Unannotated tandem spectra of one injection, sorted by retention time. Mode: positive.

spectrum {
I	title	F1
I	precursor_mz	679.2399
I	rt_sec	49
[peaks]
193.0678,0.04; 229.9113,0.03; 336.8060,0.03
337.0552,0.06; 337.1046,0.60; 337.1840,0.03
338.0442,0.03; 338.1060,0.10; 350.8393,0.03
365.1323,1.00; 366.0885,0.05; 366.1351,0.24
371.2076,0.04; 401.1069,0.03
}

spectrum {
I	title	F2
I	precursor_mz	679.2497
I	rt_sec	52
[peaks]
161.9148,0.05; 336.2077,0.05; 337.0472,0.08
337.1076,0.58; 338.0312,0.05; 338.0830,0.06
338.1067,0.09; 365.0726,0.10; 365.1351,1.00
365.9918,0.04; 366.0980,0.09; 366.1362,0.23
462.1414,0.05; 639.7751,0.04
}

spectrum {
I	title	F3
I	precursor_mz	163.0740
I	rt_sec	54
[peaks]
105.0343,0.56; 147.0593,0.08; 163.0706,1.00
}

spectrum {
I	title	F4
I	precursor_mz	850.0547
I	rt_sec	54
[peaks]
299.9049,0.11; 299.9332,0.12; 319.9284,0.10
359.9542,0.13; 389.9153,0.11; 411.9199,0.12
543.9423,0.14; 543.9753,0.10; 655.9651,0.14
675.9559,0.14; 807.8569,0.13; 808.0051,1.00
808.9395,0.13; 809.0115,0.12
}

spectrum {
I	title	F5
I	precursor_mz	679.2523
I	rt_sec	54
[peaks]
145.0330,0.04; 251.2515,0.05; 335.2053,0.05
337.0498,0.15; 337.0942,0.26; 338.0887,0.10
339.1079,0.04; 340.0853,0.06; 365.1352,1.00
366.1377,0.32; 367.1670,0.04; 392.0357,0.05
593.9961,0.05; 597.9212,0.05
}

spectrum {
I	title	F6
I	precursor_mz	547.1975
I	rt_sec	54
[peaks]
115.9638,0.05; 157.0919,0.06; 233.0871,0.11
333.1451,0.04; 337.1062,1.00; 338.0773,0.07
338.1144,0.12; 341.2214,0.06; 408.9896,0.04
}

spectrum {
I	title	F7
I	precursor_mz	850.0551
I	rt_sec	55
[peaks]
164.9224,0.10; 254.9650,0.10; 289.9384,0.12
317.9232,0.18; 319.9347,0.13; 576.8946,0.14
583.9841,0.13; 655.9946,0.11; 675.8483,0.11
807.7127,0.12; 807.9949,1.00; 808.8954,0.11
809.0035,0.29; 850.0670,0.26
}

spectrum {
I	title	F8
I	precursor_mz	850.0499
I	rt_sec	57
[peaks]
245.9458,0.18; 249.9313,0.14; 250.9105,0.15
256.9746,0.13; 277.9427,0.13; 333.2873,0.12
452.9084,0.13; 531.2971,0.13; 563.9478,0.16
564.9774,0.20; 765.9207,0.13; 807.9993,1.00
808.9502,0.25; 809.0023,0.22
}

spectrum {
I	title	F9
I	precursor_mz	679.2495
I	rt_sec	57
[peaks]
163.0665,0.04; 164.0636,0.04; 241.0568,0.04
331.8522,0.03; 332.0424,0.03; 337.0447,0.09
337.1041,0.30; 338.1117,0.10; 339.1837,0.04
365.1345,1.00; 366.1384,0.14; 411.0298,0.04
479.0802,0.04; 597.9292,0.08
}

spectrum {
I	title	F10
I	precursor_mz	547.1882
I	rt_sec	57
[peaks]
191.0593,0.13; 233.0778,0.19; 233.9857,0.09
263.9536,0.08; 337.0294,0.07; 337.0831,0.77
337.1067,1.00; 338.1008,0.55; 365.1487,0.08
390.0591,0.10; 433.9413,0.09; 434.2578,0.07
503.8581,0.09; 545.0508,0.09
}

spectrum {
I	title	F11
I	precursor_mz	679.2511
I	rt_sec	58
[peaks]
183.0065,0.04; 243.0864,0.04; 259.1194,0.04
291.0531,0.05; 337.1054,0.70; 338.1120,0.17
339.1127,0.05; 344.1610,0.06; 365.0725,0.12
365.1366,1.00; 366.0939,0.12; 366.1372,0.21
382.2419,0.05; 640.0220,0.05
}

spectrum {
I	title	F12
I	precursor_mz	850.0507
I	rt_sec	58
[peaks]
320.8509,0.09; 339.9427,0.12; 357.9502,0.10
431.9265,0.08; 543.9730,0.15; 574.0272,0.09
655.9641,0.08; 675.9643,0.30; 807.8544,0.13
807.9973,1.00; 808.8091,0.13; 808.9642,0.16
809.9670,0.08; 850.0471,0.22
}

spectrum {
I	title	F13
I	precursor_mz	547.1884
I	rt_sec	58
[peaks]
217.1163,0.08; 233.0718,0.12; 283.0163,0.07
289.0339,0.07; 297.0477,0.06; 303.1069,0.06
336.9906,0.10; 337.0179,0.10; 337.1068,1.00
338.1129,0.31; 339.1037,0.10; 339.1542,0.08
387.1811,0.08; 412.0683,0.08
}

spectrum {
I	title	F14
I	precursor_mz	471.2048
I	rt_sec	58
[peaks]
149.0595,0.11; 157.0839,0.09; 163.0700,0.07
191.0587,0.08; 221.7558,0.07; 233.0832,0.10
241.0567,0.10; 261.0686,0.08; 266.9914,0.07
337.0967,1.00; 338.1030,0.14; 339.1249,0.09
357.2098,0.08; 454.2056,0.10
}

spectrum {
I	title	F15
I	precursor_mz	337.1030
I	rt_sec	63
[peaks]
193.0745,0.05; 233.9501,0.05; 309.1319,0.05
319.1958,0.03; 331.7359,0.03; 335.1661,0.03
335.2028,0.05; 337.0993,1.00
}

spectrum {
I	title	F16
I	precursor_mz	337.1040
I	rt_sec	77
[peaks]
335.9114,0.06; 337.0564,0.13; 337.1005,1.00
337.5819,0.02
}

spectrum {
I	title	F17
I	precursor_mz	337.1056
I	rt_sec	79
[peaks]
336.9677,0.11; 337.0171,0.05; 337.0998,1.00
}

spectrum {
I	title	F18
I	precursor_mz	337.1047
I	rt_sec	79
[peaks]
235.0810,0.06; 337.1095,1.00
}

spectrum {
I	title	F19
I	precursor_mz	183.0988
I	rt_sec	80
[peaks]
166.0840,0.21; 183.0995,1.00
}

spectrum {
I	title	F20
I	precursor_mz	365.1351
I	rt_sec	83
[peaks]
158.8744,0.14; 361.9352,0.04; 363.1892,0.12
365.1302,1.00
}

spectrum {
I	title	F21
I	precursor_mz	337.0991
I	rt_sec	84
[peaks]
209.0246,0.10; 337.1025,1.00
}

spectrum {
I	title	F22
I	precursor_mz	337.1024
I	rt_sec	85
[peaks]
334.1459,0.06; 335.1873,0.07; 337.0990,1.00
}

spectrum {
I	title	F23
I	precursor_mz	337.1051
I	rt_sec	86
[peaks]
149.5744,1.00
}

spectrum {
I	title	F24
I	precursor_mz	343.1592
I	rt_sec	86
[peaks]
105.0303,0.20; 163.0698,0.74; 165.0608,0.21
181.0895,0.11; 183.0990,1.00; 183.2378,0.10
184.1022,0.33; 217.0530,0.08; 227.0466,0.16
237.1551,0.26
}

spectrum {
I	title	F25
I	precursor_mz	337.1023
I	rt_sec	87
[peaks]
259.0195,0.08; 265.1152,0.08; 333.8849,0.12
337.1007,1.00
}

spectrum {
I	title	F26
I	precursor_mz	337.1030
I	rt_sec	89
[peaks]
89.0599,0.05; 182.8792,0.04; 243.0304,0.06
314.1327,0.02; 335.1903,0.03; 337.1004,1.00
}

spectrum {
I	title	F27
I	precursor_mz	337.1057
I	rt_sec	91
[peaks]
336.5143,0.02; 337.0543,0.18; 337.1043,1.00
}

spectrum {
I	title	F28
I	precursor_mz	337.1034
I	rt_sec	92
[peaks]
217.1064,0.69; 251.0370,1.00
}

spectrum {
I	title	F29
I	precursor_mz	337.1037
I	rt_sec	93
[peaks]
177.0093,0.06; 337.0988,1.00
}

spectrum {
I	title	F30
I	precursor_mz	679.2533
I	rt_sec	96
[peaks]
149.0430,0.07; 149.0953,0.08; 164.0539,0.06
267.0583,0.06; 337.0360,0.07; 337.1093,0.35
338.1190,0.09; 365.1378,1.00; 366.1379,0.19
367.1522,0.09; 387.0223,0.05; 453.2888,0.06
597.8957,0.06; 677.7009,0.07
}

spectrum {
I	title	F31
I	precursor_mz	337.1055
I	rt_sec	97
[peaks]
180.8009,0.08; 337.1047,1.00
}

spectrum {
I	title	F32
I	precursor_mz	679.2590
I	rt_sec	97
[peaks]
337.1021,0.44; 337.4131,0.03; 338.0811,0.08
338.1158,0.05; 339.1134,0.04; 365.0795,0.15
365.1324,1.00; 366.1425,0.32; 366.3093,0.04
367.0917,0.09; 387.1135,0.04; 437.1989,0.07
597.9296,0.05; 640.0052,0.06
}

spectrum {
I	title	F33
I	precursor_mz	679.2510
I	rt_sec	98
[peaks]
289.0381,0.16; 337.0008,0.06; 337.0709,0.13
337.1047,0.97; 338.1050,0.40; 365.0586,0.14
365.1375,1.00; 366.0848,0.09; 366.1479,0.19
367.3671,0.03; 445.9069,0.09; 639.9795,0.09
}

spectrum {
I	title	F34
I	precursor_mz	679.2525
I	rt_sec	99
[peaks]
337.1086,0.44; 337.8373,0.02; 338.0660,0.05
365.0695,0.25; 365.1391,1.00; 366.1356,0.23
368.1327,0.02; 368.7180,0.04; 479.0317,0.05
598.1359,0.05; 633.3307,0.07
}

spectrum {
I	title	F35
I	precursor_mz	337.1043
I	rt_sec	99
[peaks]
179.0690,1.00; 195.1236,0.32; 313.2081,0.97
}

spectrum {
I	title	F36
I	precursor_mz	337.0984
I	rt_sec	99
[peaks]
120.8726,0.03; 181.0943,0.08; 314.1909,0.05
319.1397,0.08; 335.1866,0.06; 337.1002,1.00
}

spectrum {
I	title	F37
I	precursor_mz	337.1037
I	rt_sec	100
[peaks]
181.0883,0.03; 337.1019,1.00
}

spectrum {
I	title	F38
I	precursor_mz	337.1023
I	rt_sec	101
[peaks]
337.0437,0.12; 337.1064,1.00; 337.1744,0.04
337.2180,0.02
}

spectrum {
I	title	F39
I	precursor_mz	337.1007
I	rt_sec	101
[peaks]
263.0159,1.00
}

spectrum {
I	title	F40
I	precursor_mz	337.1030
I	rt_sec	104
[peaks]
336.9877,0.08; 337.0435,0.24; 337.1043,1.00
}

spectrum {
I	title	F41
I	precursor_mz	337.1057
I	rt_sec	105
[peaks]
215.0226,0.06; 308.9810,0.05; 337.1010,1.00
}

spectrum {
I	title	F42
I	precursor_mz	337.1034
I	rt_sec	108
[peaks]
181.0895,0.03; 231.0210,0.01; 302.1313,0.01
337.1000,1.00
}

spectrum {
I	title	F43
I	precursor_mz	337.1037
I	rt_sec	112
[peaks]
335.2119,0.03; 337.1038,1.00
}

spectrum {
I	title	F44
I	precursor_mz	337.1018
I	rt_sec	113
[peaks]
279.2357,0.07; 337.1039,1.00
}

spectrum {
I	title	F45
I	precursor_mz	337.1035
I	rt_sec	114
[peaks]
151.0901,0.08; 211.0963,0.12; 318.0560,0.03
337.0988,1.00
}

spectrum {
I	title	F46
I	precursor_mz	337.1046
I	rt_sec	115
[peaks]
100.0763,0.14; 337.1053,1.00
}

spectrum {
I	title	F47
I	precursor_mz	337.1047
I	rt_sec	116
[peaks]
337.0444,0.10; 337.1036,1.00
}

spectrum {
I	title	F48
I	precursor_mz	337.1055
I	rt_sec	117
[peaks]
335.1857,0.05; 337.1013,1.00
}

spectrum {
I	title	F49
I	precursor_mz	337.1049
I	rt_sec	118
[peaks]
335.1753,1.00
}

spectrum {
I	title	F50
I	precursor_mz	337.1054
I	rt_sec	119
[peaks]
313.0468,0.05; 337.1069,1.00
}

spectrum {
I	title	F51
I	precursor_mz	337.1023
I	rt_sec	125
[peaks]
171.1029,0.07; 337.1025,1.00
}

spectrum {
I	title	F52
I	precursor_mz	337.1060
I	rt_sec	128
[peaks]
240.7625,1.00; 249.0956,0.75
}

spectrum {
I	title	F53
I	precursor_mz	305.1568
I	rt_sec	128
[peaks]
137.0595,0.30; 155.0526,0.15; 217.0638,0.10
245.0671,0.20; 305.1535,1.00
}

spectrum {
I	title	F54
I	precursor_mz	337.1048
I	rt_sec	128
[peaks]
93.0695,1.00; 334.0127,0.20; 334.1656,0.52
}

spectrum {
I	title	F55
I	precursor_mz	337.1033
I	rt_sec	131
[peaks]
237.2633,0.08; 337.1050,1.00
}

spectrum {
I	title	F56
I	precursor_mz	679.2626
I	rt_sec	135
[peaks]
197.0520,0.08; 197.0738,0.07; 291.0842,0.06
303.0440,0.06; 317.1195,0.07; 337.1001,0.56
338.1055,0.30; 364.9658,0.12; 365.1373,1.00
366.1319,0.30; 367.1227,0.08; 427.1034,0.09
481.1589,0.06; 639.9861,0.08
}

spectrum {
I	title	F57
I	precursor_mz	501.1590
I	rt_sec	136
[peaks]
185.0624,0.03; 187.1387,0.09; 243.0571,0.07
243.0959,0.07; 264.0772,0.05; 274.8496,0.02
301.0743,0.06; 313.1167,0.06; 334.0638,0.09
337.1242,0.08; 471.1082,0.03; 501.1518,1.00
}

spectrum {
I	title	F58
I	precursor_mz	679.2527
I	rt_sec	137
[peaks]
181.0437,0.09; 185.0760,0.11; 249.1184,0.08
336.9840,0.10; 337.0395,0.08; 337.1052,0.63
338.0524,0.08; 365.0453,0.09; 365.1367,1.00
366.1340,0.32; 423.0810,0.13; 465.0829,0.09
465.8657,0.14; 518.1352,0.12
}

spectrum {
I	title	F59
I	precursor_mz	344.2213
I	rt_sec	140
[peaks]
105.0335,0.42; 133.0640,0.21; 163.0735,1.00
164.0772,0.05; 202.0719,0.23; 251.0910,0.26
283.1591,0.16; 326.0381,0.20; 327.0946,0.24
327.2070,0.27; 328.2137,0.23; 344.2262,0.35
}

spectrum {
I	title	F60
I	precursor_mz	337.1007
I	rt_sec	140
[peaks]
337.0054,0.08; 337.1025,1.00; 337.1784,0.11
}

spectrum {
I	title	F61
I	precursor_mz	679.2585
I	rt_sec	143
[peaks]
291.0635,0.11; 293.0844,0.08; 336.9734,0.07
337.1082,1.00; 338.0627,0.10; 338.1062,0.27
339.1212,0.08; 343.0798,0.08; 365.1414,0.95
366.1347,0.41; 405.0702,0.06; 453.2965,0.09
549.1289,0.07; 639.9539,0.09
}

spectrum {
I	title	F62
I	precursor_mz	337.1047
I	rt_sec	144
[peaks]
277.0216,0.06; 337.1055,1.00
}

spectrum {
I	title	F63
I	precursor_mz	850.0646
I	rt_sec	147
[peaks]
278.9529,0.13; 307.9999,0.14; 339.9462,0.16
387.1017,0.14; 388.9897,0.13; 431.9572,0.20
523.9680,0.13; 563.9661,0.17; 583.9673,0.14
675.8795,0.13; 807.9473,0.56; 808.0031,1.00
808.9972,0.13; 809.0180,0.20
}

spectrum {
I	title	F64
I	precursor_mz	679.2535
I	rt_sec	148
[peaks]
319.0630,0.07; 323.1581,0.09; 333.1088,0.08
337.0501,0.15; 337.1082,1.00; 337.4004,0.10
341.1841,0.07; 365.0710,0.15; 365.1342,1.00
366.1299,0.21; 366.1597,0.18; 417.2168,0.11
471.0794,0.09; 487.0725,0.09
}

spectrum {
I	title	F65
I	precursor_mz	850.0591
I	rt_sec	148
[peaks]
165.0445,0.13; 182.0517,0.13; 299.9388,0.15
328.9765,0.12; 335.9540,0.13; 406.0648,0.14
421.9980,0.14; 635.9640,0.12; 675.9878,0.14
676.9553,0.14; 807.8518,0.19; 807.8859,0.22
808.0109,1.00; 850.0559,0.14
}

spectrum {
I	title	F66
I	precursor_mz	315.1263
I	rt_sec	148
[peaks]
85.0643,0.07; 89.0549,0.03; 105.0362,0.09
148.9827,0.15; 149.0229,0.10; 149.0592,1.00
150.0336,0.06; 151.0515,0.13; 165.0409,0.11
249.0354,0.06; 299.1183,0.08
}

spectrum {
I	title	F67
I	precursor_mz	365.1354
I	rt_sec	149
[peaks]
233.0758,0.67; 243.1097,0.71; 255.0541,1.00
325.1654,0.56; 331.7719,0.60
}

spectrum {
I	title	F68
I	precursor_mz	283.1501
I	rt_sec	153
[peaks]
158.0160,0.19; 166.1579,0.13; 212.1015,0.12
247.2161,0.13; 265.0480,0.16; 265.2422,0.08
281.1379,0.19; 283.1491,1.00
}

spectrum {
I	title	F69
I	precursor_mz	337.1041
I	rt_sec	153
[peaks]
142.0598,1.00; 197.0455,0.51; 320.1713,0.51
}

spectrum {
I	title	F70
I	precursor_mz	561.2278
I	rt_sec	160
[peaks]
213.0017,0.11; 231.0309,0.18; 247.0941,0.15
249.0517,0.23; 268.1043,0.13; 278.0659,0.13
281.1222,0.12; 285.0449,0.12; 337.1053,0.22
387.1306,1.00; 388.1373,0.15; 390.1478,0.11
405.1393,0.18; 527.1627,0.14
}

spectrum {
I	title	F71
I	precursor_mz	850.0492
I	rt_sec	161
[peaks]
170.0218,0.19; 181.0572,0.21; 297.9371,0.32
299.9013,0.19; 299.9313,0.22; 366.1711,0.18
471.9596,0.21; 675.9632,0.26; 676.0101,0.21
807.8505,0.21; 807.9828,0.82; 808.0153,1.00
808.9997,0.26; 850.0443,0.57
}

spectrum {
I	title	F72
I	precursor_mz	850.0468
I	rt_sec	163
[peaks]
225.9400,0.31; 249.1087,0.68; 250.1268,0.17
265.1475,0.19; 299.1415,0.20; 431.9464,0.38
442.9797,0.22; 563.9711,0.35; 605.2249,0.34
697.0308,0.20; 808.0081,1.00; 808.8255,0.20
808.9992,0.21; 850.0485,0.49
}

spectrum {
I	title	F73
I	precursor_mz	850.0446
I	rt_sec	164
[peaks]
115.0377,0.22; 181.0404,0.16; 228.8941,0.15
265.1358,0.15; 268.1478,0.18; 431.9604,0.24
475.0818,0.16; 591.9532,0.15; 655.9416,0.16
807.8635,0.16; 808.0001,1.00; 808.9232,0.14
809.0223,0.22; 850.0499,0.25
}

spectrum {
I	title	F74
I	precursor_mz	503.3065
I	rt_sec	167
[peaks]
107.0688,0.17; 133.0840,0.35; 177.0353,0.17
177.1061,0.37; 178.1190,0.13; 179.1168,0.11
195.1307,0.11; 239.1647,0.12; 265.1610,0.13
337.1165,0.20; 394.1410,0.12; 415.2444,0.12
459.2362,0.14; 503.3136,1.00
}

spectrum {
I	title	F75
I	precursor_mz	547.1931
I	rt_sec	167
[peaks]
181.0396,0.23; 193.1297,0.17; 199.1137,0.17
233.0767,0.26; 249.0871,0.21; 261.1104,0.22
265.1365,0.34; 268.0799,0.21; 283.0871,0.20
337.1054,1.00; 338.1050,0.24; 339.1139,0.23
355.1485,0.17; 372.1145,0.19
}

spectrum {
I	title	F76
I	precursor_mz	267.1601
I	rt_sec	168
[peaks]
160.9861,0.88; 209.1217,1.00; 219.0862,0.29
234.0916,0.89; 239.0314,0.71; 249.0812,0.93
249.1037,0.95; 250.1174,0.79; 252.0137,0.41
}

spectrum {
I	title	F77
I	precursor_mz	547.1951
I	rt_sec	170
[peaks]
157.0699,0.18; 196.9917,0.16; 233.0765,0.20
242.1376,0.14; 265.1425,0.24; 291.1123,0.20
292.1107,0.14; 293.1092,0.15; 322.1481,0.18
337.0338,0.33; 337.1068,1.00; 338.1127,0.36
365.1170,0.16; 381.1261,0.15
}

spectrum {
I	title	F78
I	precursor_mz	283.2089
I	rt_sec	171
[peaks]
109.0251,0.56; 112.0866,1.00; 113.0994,0.58
121.0323,0.76; 123.0378,0.68; 181.1574,0.54
191.1910,0.27; 201.1264,0.85; 223.0476,0.73
231.1720,0.63; 248.1266,0.66; 265.0823,0.48
267.1518,0.79; 267.1904,0.55
}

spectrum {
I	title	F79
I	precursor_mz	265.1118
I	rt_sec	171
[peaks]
99.0433,0.07; 159.0816,0.15; 161.1013,0.06
169.0497,0.06; 171.0458,0.06; 171.0839,0.12
181.0776,0.06; 187.0734,0.08; 199.0560,0.06
216.0670,0.08; 219.0806,0.06; 249.0375,0.12
249.0601,0.14; 249.1075,1.00
}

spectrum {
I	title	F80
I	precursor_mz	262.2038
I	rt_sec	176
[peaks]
123.1144,0.32; 127.1120,0.44; 151.1166,0.21
191.1550,0.05; 192.1511,0.16; 209.1455,0.30
227.1027,0.12; 227.1268,0.13; 227.1613,1.00
228.1161,0.11; 228.1708,0.17; 233.0731,0.06
}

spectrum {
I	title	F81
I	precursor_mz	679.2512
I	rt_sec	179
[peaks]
182.0335,0.12; 195.1168,0.10; 221.1416,0.14
259.0915,0.13; 337.0615,0.13; 337.1004,0.79
338.0525,0.10; 338.1078,0.23; 352.1708,0.16
364.0845,0.11; 365.0461,0.13; 365.1378,1.00
366.1384,0.29; 455.1915,0.11
}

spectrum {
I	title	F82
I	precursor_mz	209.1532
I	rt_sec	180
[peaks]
99.0494,0.15; 104.0365,0.05; 105.0365,0.29
109.0631,0.11; 119.0637,0.16; 137.0897,0.15
149.0625,0.15; 173.1223,0.19; 174.1230,0.22
177.0504,0.09; 190.1263,0.19; 191.1447,0.20
192.1399,0.29; 209.1495,1.00
}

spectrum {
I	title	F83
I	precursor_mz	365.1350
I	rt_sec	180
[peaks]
144.9880,0.09; 167.0693,0.12; 189.0894,0.08
196.0989,0.09; 243.1073,0.09; 246.0793,0.09
249.1767,0.12; 287.1628,0.08; 291.1059,0.09
305.0513,0.10; 318.2091,0.07; 327.1718,0.07
363.1610,0.16; 365.1315,1.00
}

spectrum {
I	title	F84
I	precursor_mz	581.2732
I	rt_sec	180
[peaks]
227.0245,0.03; 265.0921,0.06; 267.1559,1.00
268.1622,0.14; 269.1714,0.03; 299.0954,0.06
317.0818,0.04; 319.0841,0.06; 337.0587,0.04
337.1001,0.11; 413.9020,0.04; 464.1386,0.04
560.2419,0.04; 579.2222,0.06
}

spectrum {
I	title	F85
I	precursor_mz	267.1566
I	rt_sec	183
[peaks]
119.0885,0.09; 153.0808,0.11; 159.0580,0.07
167.1016,0.13; 169.0878,0.08; 174.0682,0.07
184.0458,0.10; 193.1546,0.08; 207.0903,0.06
209.0879,0.10; 209.1250,0.09; 243.0946,0.05
250.1418,0.06; 267.1557,1.00
}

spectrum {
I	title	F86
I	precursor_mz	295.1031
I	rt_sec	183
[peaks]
83.0805,0.49; 133.0341,0.55; 139.0450,1.00
143.0770,0.42; 177.1274,0.19; 210.1679,0.43
237.1441,0.64; 250.1084,0.45; 251.1067,0.46
276.1159,0.68; 277.0466,0.23; 289.0985,0.43
295.1057,0.21
}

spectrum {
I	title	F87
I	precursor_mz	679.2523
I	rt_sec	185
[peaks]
89.0632,0.12; 164.0829,0.09; 168.0676,0.08
181.0568,0.08; 187.1143,0.10; 241.1595,0.09
320.1212,0.11; 337.0394,0.15; 337.0997,0.67
338.1140,0.17; 365.0836,0.12; 365.1332,1.00
366.1357,0.19; 421.1325,0.09
}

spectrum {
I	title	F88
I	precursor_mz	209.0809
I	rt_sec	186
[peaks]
95.0582,0.34; 97.1041,0.34; 119.0512,0.44
134.0817,0.36; 149.0577,0.43; 162.0307,0.35
163.1156,0.40; 177.0591,1.00; 181.0898,0.53
189.1031,0.26; 190.1150,0.30; 191.0520,0.43
191.0696,0.46; 192.0334,0.30
}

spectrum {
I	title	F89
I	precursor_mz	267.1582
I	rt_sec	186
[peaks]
105.0639,1.00; 174.0688,0.78; 209.1103,0.56
212.1134,0.68; 213.1143,0.42; 233.1381,0.75
245.0182,0.63; 245.0521,0.53; 245.0767,0.54
249.0724,0.42; 249.1657,0.44; 249.1856,0.52
251.1578,0.80; 263.0622,0.63
}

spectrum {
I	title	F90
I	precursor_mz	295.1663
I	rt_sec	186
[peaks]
95.0490,0.09; 115.0380,0.06; 139.0495,0.24
181.0737,0.06; 182.9928,0.05; 211.1060,0.09
218.1265,0.05; 223.1060,0.06; 235.1283,0.08
251.1266,0.07; 273.0081,0.06; 277.1610,0.07
279.2444,0.06; 295.1663,1.00
}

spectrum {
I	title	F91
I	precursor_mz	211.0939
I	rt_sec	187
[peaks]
109.1023,0.17; 119.0940,0.05; 123.0790,0.06
135.1172,0.19; 137.1041,0.10; 141.1343,0.05
148.8973,0.05; 149.0627,0.15; 150.0677,0.05
153.1207,0.07; 175.1442,0.11; 193.1465,0.09
193.1656,0.16; 211.0931,1.00
}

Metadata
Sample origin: Homo sapiens
Mass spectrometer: maXis
Sample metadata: treatment: decomposition of donor body outdoors; clinical group: deceased; method: reverse phase C18, positive ESI, maXis II; extract: 80% methanol; material: skin swab
Title: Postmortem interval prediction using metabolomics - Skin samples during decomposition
